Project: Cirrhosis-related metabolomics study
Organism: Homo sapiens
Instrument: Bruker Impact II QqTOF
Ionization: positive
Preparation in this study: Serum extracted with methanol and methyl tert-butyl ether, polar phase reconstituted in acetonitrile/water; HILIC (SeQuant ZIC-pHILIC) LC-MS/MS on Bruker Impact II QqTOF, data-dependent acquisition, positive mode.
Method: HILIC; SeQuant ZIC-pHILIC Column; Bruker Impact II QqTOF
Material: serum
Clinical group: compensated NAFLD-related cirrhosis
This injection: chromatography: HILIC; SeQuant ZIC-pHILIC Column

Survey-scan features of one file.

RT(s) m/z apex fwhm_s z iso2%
614 505.058 6.2e2 18 - -
617 740.577 2.6e3 18 1 59
617 790.582 2.2e3 18 - -
617 503.060 1.8e3 18 - -
617 550.071 1.5e3 21 - -
617 767.080 1.5e3 18 - -
617 721.062 1.4e3 15 - -
617 445.064 1.2e3 18 - -
617 871.087 1.1e3 15 1 -
617 911.419 1.1e3 12 - -
617 821.743 1.0e3 15 3 -
617 817.085 9.1e2 15 - -
617 578.573 7.0e2 9 - -
617 442.070 7.0e2 15 - -
617 342.053 5.7e2 15 - -
620 739.577 2.6e3 15 - -
620 552.069 2.5e3 21 - -
620 444.065 2.3e3 18 - -
620 819.082 2.3e3 12 1 -
620 554.067 2.1e3 18 - -
620 707.084 1.8e3 18 - -
620 909.419 1.8e3 12 - -
620 448.060 1.8e3 18 - -
620 766.077 1.8e3 15 - -
620 338.058 1.6e3 21 - -
620 768.072 1.6e3 15 1 38
620 666.066 1.5e3 18 - -
620 873.081 1.5e3 12 1 85
620 551.071 1.4e3 15 - -
620 148.010 1.4e3 24 - -
620 818.082 1.4e3 15 - -
620 737.578 1.3e3 18 - -
620 908.756 1.3e3 15 - -
620 910.089 1.2e3 18 - -
620 181.043 1.2e3 15 - -
620 555.063 1.2e3 18 - -
620 765.078 1.1e3 18 - -
620 907.421 1.1e3 15 - -
620 789.584 1.1e3 21 - -
620 607.569 1.0e3 15 - -
620 606.573 9.9e2 18 - -
620 556.064 9.7e2 18 - -
620 823.073 9.6e2 18 1 -
620 730.745 9.6e2 15 - -
620 605.572 8.6e2 18 - -
620 71.041 8.1e2 15 - -
620 608.566 7.8e2 9 - -
620 793.077 7.6e2 15 - -
620 285.055 7.3e2 12 - -
620 792.083 6.7e2 15 - -
620 712.577 6.4e2 18 - -
623 611.064 2.0e3 18 - -
623 553.069 1.9e3 18 - -
623 93.070 1.4e3 12 - -
623 88.091 1.4e3 12 - -
623 113.004 8.6e2 30 - -
626 115.044 1.9e3 18 - -
626 164.097 1.2e3 15 - -
626 579.572 9.2e2 15 - -
626 106.091 9.0e2 29 - -
626 999.081 4.7e2 15 - -
632 115.091 2.2e3 15 - -
632 70.069 1.7e3 12 - -
632 114.060 1.6e3 15 - -
632 74.027 1.1e3 21 - -
632 175.078 1.1e3 15 - -
635 132.071 1.4e3 26 - -
635 758.572 9.2e2 33 - -
635 496.558 6.1e2 18 - -
635 137.050 5.8e2 24 - -
635 128.075 5.2e2 12 - -
638 310.122 2.1e3 12 - -
638 733.845 1.8e3 17 - -
638 171.102 1.2e3 26 - -
638 311.208 1.2e3 32 - -
638 332.154 9.9e2 12 - -
638 315.241 9.3e2 12 - -
638 270.156 8.3e2 12 - -
641 145.055 2.6e3 12 - -
641 489.234 1.8e3 30 3 -
641 328.147 1.5e3 12 - -
641 156.082 6.3e2 17 - -
644 252.115 1.9e3 18 - -
644 234.105 1.8e3 18 - -
644 298.108 9.4e2 11 - -
644 98.980 5.0e2 10 - -
646 156.033 2.0e3 7 - -
649 275.143 1.0e3 13 - -
649 157.176 8.6e2 21 - -
651 125.076 4.8e2 12 - -
654 176.073 1.2e3 8 - -
656 331.119 1.7e3 13 - -
656 169.065 1.1e3 13 - -
656 204.062 7.5e2 8 - -
658 302.127 9.0e2 14 - -
658 274.098 5.3e2 9 - -
659 161.035 5.2e2 4 - -
659 276.153 7.3e2 3 - -
660 159.056 1.4e3 14 - -
660 141.045 9.3e2 36 - -
